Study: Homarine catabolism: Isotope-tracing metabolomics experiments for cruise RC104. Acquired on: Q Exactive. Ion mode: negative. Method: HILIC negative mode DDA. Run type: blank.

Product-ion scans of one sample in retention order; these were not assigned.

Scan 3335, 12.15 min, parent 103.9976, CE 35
very strong, > 50 % | 60.0079 74.0235
strong, 15–50 % | 72.0078
medium, 4–15 % | 58.0388

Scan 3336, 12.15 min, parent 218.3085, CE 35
very strong, > 50 % | 61.9871
strong, 15–50 % | 61.9855 132.9834 152.9536 157.9614

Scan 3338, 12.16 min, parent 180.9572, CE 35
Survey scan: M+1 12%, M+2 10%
very strong, > 50 % | 74.9926
strong, 15–50 % | 140.9645 158.9752
weak, ≤ 4 % | 93.0333 180.9574

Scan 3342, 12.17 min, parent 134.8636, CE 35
very strong, > 50 % | 134.8642
weak, ≤ 4 % | 76.9901 90.9323

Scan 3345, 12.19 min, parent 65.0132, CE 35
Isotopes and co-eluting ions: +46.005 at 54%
very strong, > 50 % | 65.0133
weak, ≤ 4 % | 58.9556

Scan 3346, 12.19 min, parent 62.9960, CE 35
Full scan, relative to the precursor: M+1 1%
very strong, > 50 % | 62.9961

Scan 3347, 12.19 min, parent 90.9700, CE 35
very strong, > 50 % | 90.9701
medium, 4–15 % | 74.9895
weak, ≤ 4 % | 50.0024 59.9660 72.9065 86.9965

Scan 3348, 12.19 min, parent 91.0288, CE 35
very strong, > 50 % | 74.9895 91.0289
strong, 15–50 % | 50.0024
medium, 4–15 % | 59.9660 70.0713

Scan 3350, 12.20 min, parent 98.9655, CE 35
very strong, > 50 % | 50.4876 52.5079 62.3815 70.2616 70.4027 73.4577 76.8564 78.3833 79.0766 83.7606 89.8580

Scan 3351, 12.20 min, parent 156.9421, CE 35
very strong, > 50 % | 90.9701
medium, 4–15 % | 74.9926 93.0527 156.9423
weak, ≤ 4 % | 130.0400

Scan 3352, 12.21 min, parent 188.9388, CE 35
very strong, > 50 % | 148.9609
strong, 15–50 % | 74.9926
medium, 4–15 % | 56.9945 90.9701 132.9833 174.9403 188.9389
weak, ≤ 4 % | 59.9840 106.0398

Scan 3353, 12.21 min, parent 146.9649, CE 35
very strong, > 50 % | 61.9871
medium, 4–15 % | 87.0075 105.0444
weak, ≤ 4 % | 65.0132 85.0281 106.0398
